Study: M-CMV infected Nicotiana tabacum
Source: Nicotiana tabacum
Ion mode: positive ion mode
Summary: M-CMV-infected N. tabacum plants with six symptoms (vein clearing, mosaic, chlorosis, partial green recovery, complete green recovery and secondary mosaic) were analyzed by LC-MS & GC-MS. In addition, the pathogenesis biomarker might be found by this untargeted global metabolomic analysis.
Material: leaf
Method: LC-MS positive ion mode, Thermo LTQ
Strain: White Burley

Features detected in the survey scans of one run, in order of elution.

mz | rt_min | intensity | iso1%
341.2 | 1.30 | 2.0e4 | -
360.4 | 1.30 | 9.4e3 | -
234.0 | 1.31 | 3.2e4 | -
267.0 | 1.31 | 2.8e4 | -
338.9 | 1.31 | 1.5e4 | -
320.2 | 1.31 | 8.9e3 | -
107.0 | 1.32 | 3.7e4 | -
366.1 | 1.32 | 2.2e4 | -
206.1 | 1.32 | 3.1e4 | -
515.5 | 1.32 | 2.8e4 | -
288.1 | 1.32 | 1.2e4 | -
286.3 | 1.32 | 1.2e4 | -
322.2 | 1.32 | 9.4e3 | -
290.1 | 1.32 | 9.2e3 | -
214.2 | 1.33 | 3.7e4 | -
147.1 | 1.33 | 3.5e4 | -
221.2 | 1.33 | 2.4e4 | -
241.2 | 1.33 | 2.1e4 | -
131.1 | 1.33 | 1.6e4 | -
413.3 | 1.33 | 1.3e4 | 27
306.2 | 1.33 | 1.1e4 | -
274.2 | 1.33 | 1.1e4 | -
289.1 | 1.33 | 1.0e4 | -
177.1 | 1.34 | 1.3e4 | -
461.3 | 1.34 | 1.4e4 | -
312.2 | 1.35 | 2.9e4 | 22
249.1 | 1.35 | 2.0e4 | -
477.2 | 1.35 | 1.2e4 | 40
462.3 | 1.35 | 9.9e3 | -
323.1 | 1.36 | 4.8e4 | -
378.0 | 1.36 | 4.6e4 | 19
794.2 | 1.36 | 3.1e4 | -
416.1 | 1.36 | 2.6e4 | 36
208.2 | 1.36 | 2.3e4 | -
269.3 | 1.36 | 2.2e4 | -
464.0 | 1.36 | 1.7e4 | 37
318.1 | 1.36 | 1.7e4 | -
471.1 | 1.36 | 1.5e4 | -
270.2 | 1.36 | 1.2e4 | -
470.2 | 1.36 | 1.2e4 | -
232.2 | 1.36 | 1.2e4 | -
317.1 | 1.36 | 1.1e4 | -
259.0 | 1.36 | 9.1e3 | -
616.1 | 1.36 | 8.9e3 | -
367.1 | 1.36 | 4.8e4 | 33
343.1 | 1.36 | 1.5e4 | -
359.1 | 1.36 | 1.5e4 | -
468.2 | 1.36 | 1.1e4 | -
377.2 | 1.36 | 1.1e4 | -
609.4 | 1.36 | 1.0e4 | -
375.1 | 1.37 | 3.2e4 | 33
209.4 | 1.37 | 2.4e4 | -
374.2 | 1.37 | 1.7e4 | -
357.4 | 1.37 | 1.5e4 | 39
366.1 | 1.37 | 1.2e4 | -
142.1 | 1.38 | 1.7e4 | -
267.1 | 1.38 | 2.6e4 | -
113.1 | 1.38 | 2.3e4 | -
177.1 | 1.38 | 2.3e4 | -
542.2 | 1.38 | 1.4e4 | -
306.3 | 1.38 | 1.2e4 | -
286.3 | 1.38 | 1.2e4 | -
262.1 | 1.38 | 1.1e4 | -
488.1 | 1.38 | 9.2e3 | -
305.2 | 1.39 | 2.2e4 | -
174.1 | 1.39 | 1.2e4 | -
200.1 | 1.40 | 1.9e4 | -
248.1 | 1.40 | 1.2e4 | -
441.0 | 1.40 | 4.0e4 | 26
325.1 | 1.40 | 1.2e4 | -
242.2 | 1.40 | 1.1e4 | -
261.2 | 1.41 | 3.8e4 | -
260.3 | 1.41 | 2.9e4 | -
323.2 | 1.41 | 1.1e4 | -
119.0 | 1.42 | 2.7e4 | -
95.5 | 1.42 | 2.4e4 | -
141.1 | 1.43 | 9.9e3 | -
192.0 | 1.43 | 2.8e4 | -
221.2 | 1.43 | 1.3e4 | -
296.2 | 1.44 | 1.8e4 | -
236.1 | 1.45 | 2.4e4 | -
300.2 | 1.45 | 1.8e4 | -
332.2 | 1.45 | 1.4e4 | 28
400.4 | 1.46 | 9.8e3 | -
319.1 | 1.46 | 1.8e4 | -
409.5 | 1.46 | 1.1e4 | -
302.3 | 1.46 | 9.8e3 | -
410.1 | 1.47 | 2.2e4 | 36
303.5 | 1.47 | 2.0e4 | -
298.2 | 1.47 | 1.7e4 | -
306.4 | 1.47 | 1.4e4 | -
216.1 | 1.47 | 1.4e4 | -
263.1 | 1.47 | 1.3e4 | -
233.2 | 1.47 | 1.3e4 | -
412.2 | 1.47 | 1.1e4 | -
171.1 | 1.48 | 1.9e4 | -
435.3 | 1.48 | 1.2e4 | 29
288.2 | 1.48 | 1.1e4 | -
301.2 | 1.48 | 8.9e3 | -
197.0 | 1.49 | 1.5e4 | -
